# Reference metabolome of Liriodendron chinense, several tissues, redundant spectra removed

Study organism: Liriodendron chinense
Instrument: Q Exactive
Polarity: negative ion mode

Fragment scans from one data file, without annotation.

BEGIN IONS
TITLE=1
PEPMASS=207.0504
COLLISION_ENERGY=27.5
58.005 6
59.012 29
71.013 9
72.992 5
73.028 5
83.013 5
89.023 9
99.008 3
117.018 100
175.060 4
207.050 6
END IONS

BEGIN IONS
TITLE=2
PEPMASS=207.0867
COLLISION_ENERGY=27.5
59.013 32
69.033 17
71.013 21
73.028 13
83.013 20
85.028 13
87.007 15
97.028 27
115.039 13
117.018 100
125.023 18
142.026 10
175.060 48
207.086 25
END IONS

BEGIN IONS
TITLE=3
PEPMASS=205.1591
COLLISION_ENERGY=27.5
189.128 1
205.159 100
END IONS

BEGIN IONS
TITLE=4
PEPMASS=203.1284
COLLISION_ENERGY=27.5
57.033 3
59.012 2
69.905 2
113.096 4
127.112 4
139.112 2
141.091 3
143.071 1
155.107 8
157.123 41
158.126 4
203.128 100
END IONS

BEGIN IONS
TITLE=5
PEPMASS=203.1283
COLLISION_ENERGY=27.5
57.033 4
59.012 2
111.081 2
113.096 6
123.080 2
127.112 5
139.112 2
141.091 3
155.107 10
157.123 47
158.126 3
203.128 100
END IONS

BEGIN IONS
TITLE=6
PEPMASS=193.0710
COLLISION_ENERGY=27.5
59.012 92
71.012 77
72.992 37
73.028 68
85.028 100
87.007 77
99.007 51
101.023 88
103.002 29
113.023 35
141.018 33
161.045 96
175.060 35
193.072 93
END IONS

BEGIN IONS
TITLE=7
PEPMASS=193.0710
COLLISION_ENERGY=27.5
59.012 92
71.012 77
72.992 37
73.028 68
85.028 100
87.007 77
99.007 51
101.023 88
103.002 29
113.023 35
141.018 33
161.045 96
175.060 35
193.072 93
END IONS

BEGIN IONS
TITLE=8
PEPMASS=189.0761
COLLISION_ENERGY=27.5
59.012 4
71.049 6
99.080 38
127.075 36
129.055 100
130.058 3
145.086 6
161.024 8
171.066 7
189.076 42
END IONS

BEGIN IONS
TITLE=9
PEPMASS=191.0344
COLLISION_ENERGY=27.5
85.028 11
87.008 7
111.008 11
121.029 100
122.032 5
147.044 7
191.035 8
END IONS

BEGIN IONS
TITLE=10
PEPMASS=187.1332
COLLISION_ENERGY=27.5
59.013 100
97.065 7
125.096 47
187.133 13
END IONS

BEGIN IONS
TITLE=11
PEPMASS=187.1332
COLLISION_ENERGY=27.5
59.012 100
125.096 16
187.133 12
END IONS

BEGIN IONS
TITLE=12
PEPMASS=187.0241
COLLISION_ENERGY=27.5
99.044 100
100.047 3
125.023 24
143.034 20
187.024 4
END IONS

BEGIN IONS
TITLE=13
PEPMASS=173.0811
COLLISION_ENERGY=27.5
59.013 23
67.018 15
71.013 8
73.028 22
83.049 17
93.033 100
99.008 6
99.044 7
111.044 21
111.080 50
131.070 18
137.023 10
155.034 6
173.081 19
END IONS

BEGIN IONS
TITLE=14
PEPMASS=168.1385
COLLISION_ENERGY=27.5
58.028 100
125.023 5
168.138 8
END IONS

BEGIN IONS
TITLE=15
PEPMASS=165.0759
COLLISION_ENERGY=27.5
59.012 41
71.012 47
72.992 11
73.028 13
75.007 100
85.028 16
87.007 52
89.023 22
101.023 18
105.018 33
121.028 12
129.018 9
147.029 8
165.076 13
END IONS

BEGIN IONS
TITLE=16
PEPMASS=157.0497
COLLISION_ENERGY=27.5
59.012 3
68.997 6
69.033 100
70.037 3
71.013 17
81.033 83
82.037 4
85.028 5
113.023 14
116.071 18
125.023 15
END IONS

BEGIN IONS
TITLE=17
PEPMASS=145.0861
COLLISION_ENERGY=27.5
83.049 8
99.080 100
100.084 6
145.086 36
END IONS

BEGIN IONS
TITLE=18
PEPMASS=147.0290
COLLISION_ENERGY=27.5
59.012 55
71.013 100
71.049 28
75.008 51
78.105 21
115.131 21
END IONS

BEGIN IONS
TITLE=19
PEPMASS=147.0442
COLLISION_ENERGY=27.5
65.013 20
65.997 10
75.007 8
105.045 10
106.040 22
118.040 8
119.049 24
120.019 15
121.040 8
147.044 100
END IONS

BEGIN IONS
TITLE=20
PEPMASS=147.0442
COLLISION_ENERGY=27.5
65.013 20
65.997 10
75.007 8
105.045 10
106.040 22
118.040 8
119.049 24
120.019 15
121.040 8
147.044 100
END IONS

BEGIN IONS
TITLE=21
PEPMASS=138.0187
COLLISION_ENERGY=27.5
94.037 5
108.021 75
109.024 5
111.008 4
138.019 100
END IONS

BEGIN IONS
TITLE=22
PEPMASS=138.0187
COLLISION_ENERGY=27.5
108.021 74
109.024 4
138.019 100
END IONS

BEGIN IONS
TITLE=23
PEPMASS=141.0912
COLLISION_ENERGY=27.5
55.018 12
59.012 79
67.018 11
68.997 25
69.033 25
71.013 15
85.028 25
95.013 26
97.028 11
100.039 13
111.007 17
113.023 11
123.008 12
141.091 100
END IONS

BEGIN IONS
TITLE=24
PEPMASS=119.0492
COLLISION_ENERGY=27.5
50.002 3
59.012 2
64.018 1
65.013 5
65.997 5
68.013 1
77.013 1
91.029 4
92.013 4
92.024 1
93.008 2
93.033 5
117.034 1
119.049 100
END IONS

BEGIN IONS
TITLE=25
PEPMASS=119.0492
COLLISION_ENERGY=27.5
50.002 1
65.013 2
65.997 1
91.029 1
91.054 1
92.013 2
92.024 1
93.033 5
119.049 100
END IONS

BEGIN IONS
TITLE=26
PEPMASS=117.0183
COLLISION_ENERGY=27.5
73.028 100
74.032 3
99.008 9
117.018 13
END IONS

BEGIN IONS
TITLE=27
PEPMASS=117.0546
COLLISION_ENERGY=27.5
59.013 62
71.049 3
73.028 100
99.008 9
99.924 4
117.055 7
END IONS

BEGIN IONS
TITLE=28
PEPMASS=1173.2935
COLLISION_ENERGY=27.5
227.035 24
229.050 8
255.030 44
256.035 5
257.045 4
284.033 48
285.040 61
286.044 4
579.135 100
580.139 12
593.151 20
END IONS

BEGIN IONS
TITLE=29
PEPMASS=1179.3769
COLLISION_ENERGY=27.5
83.013 12
101.023 31
113.023 12
143.034 5
149.045 7
161.045 12
221.066 5
255.030 37
283.025 85
284.030 7
298.048 72
299.055 12
607.166 100
608.170 9
END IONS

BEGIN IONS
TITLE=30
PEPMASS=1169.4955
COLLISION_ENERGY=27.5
96.968 3
152.995 63
171.006 17
227.032 4
245.043 81
253.217 40
481.257 100
482.261 7
1169.496 17
END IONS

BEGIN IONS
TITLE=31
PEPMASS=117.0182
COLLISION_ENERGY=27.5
59.012 4
73.028 100
74.032 3
99.008 8
117.018 14
END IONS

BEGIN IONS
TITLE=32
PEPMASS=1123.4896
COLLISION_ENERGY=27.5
78.958 56
96.968 5
152.995 67
171.006 19
227.032 4
245.043 84
253.217 40
481.257 100
482.261 7
1123.490 22
END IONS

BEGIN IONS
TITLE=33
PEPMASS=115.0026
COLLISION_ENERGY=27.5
59.012 4
71.013 100
115.003 10
END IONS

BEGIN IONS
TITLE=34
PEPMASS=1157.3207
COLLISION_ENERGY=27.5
153.018 9
168.042 7
183.065 4
227.035 28
255.030 56
256.035 5
284.033 77
285.039 13
725.193 100
726.197 10
END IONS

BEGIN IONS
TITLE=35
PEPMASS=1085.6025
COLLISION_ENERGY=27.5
78.958 57
96.968 6
152.995 100
171.006 4
431.220 44
END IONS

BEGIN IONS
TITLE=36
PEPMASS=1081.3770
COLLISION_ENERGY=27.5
165.018 4
271.025 34
299.020 62
300.024 6
314.043 73
315.050 14
623.161 100
624.165 13
END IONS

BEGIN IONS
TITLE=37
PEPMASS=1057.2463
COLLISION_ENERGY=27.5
151.003 8
178.998 4
227.035 3
243.030 6
255.030 20
271.025 36
272.029 3
284.032 5
300.027 72
301.035 35
463.088 100
464.091 9
593.153 4
END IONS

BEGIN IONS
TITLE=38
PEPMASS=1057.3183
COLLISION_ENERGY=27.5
93.033 47
133.029 25
134.036 51
135.044 29
162.031 27
173.045 55
178.026 19
191.055 23
255.030 15
275.092 92
283.025 42
298.048 33
449.145 100
607.167 49
END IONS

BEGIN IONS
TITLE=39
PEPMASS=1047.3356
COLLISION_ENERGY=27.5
134.036 86
135.045 8
177.019 6
178.026 19
255.030 24
275.093 8
283.025 65
298.048 55
299.055 10
307.119 84
308.122 5
439.161 5
607.167 100
608.170 10
END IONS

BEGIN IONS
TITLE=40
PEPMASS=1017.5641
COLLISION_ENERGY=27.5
71.013 10
85.028 7
89.023 9
171.102 18
197.118 11
211.133 15
229.144 10
291.197 12
309.207 43
327.218 100
328.221 8
397.135 22
415.145 19
707.349 10
END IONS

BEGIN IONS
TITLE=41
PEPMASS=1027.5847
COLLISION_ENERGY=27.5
71.013 6
78.958 8
89.023 6
101.023 6
125.023 3
152.995 5
195.139 6
223.133 4
275.202 4
293.212 100
294.216 7
397.134 23
415.146 11
691.352 4
END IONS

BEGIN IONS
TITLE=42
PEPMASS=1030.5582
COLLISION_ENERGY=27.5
78.958 40
116.927 39
149.045 25
247.022 24
265.709 30
293.212 100
294.217 56
397.133 38
648.184 29
818.394 31
END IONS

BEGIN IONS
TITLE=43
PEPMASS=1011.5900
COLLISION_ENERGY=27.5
71.012 13
83.012 6
87.007 7
89.023 14
101.023 8
195.138 8
275.202 5
277.218 41
293.212 100
294.216 6
379.125 7
397.136 45
415.145 12
673.345 7
END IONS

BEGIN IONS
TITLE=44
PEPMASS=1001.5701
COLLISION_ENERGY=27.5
71.013 10
85.028 8
89.023 8
101.023 6
171.102 22
211.133 14
229.144 10
293.212 43
309.207 10
327.218 100
397.135 17
415.146 19
707.349 9
725.361 9
END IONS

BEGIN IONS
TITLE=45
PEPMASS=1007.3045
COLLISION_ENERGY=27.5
71.012 6
99.044 99
101.023 24
125.023 58
227.035 33
255.030 60
256.035 6
269.103 10
284.033 83
285.039 24
311.114 27
413.145 40
593.151 100
594.155 12
END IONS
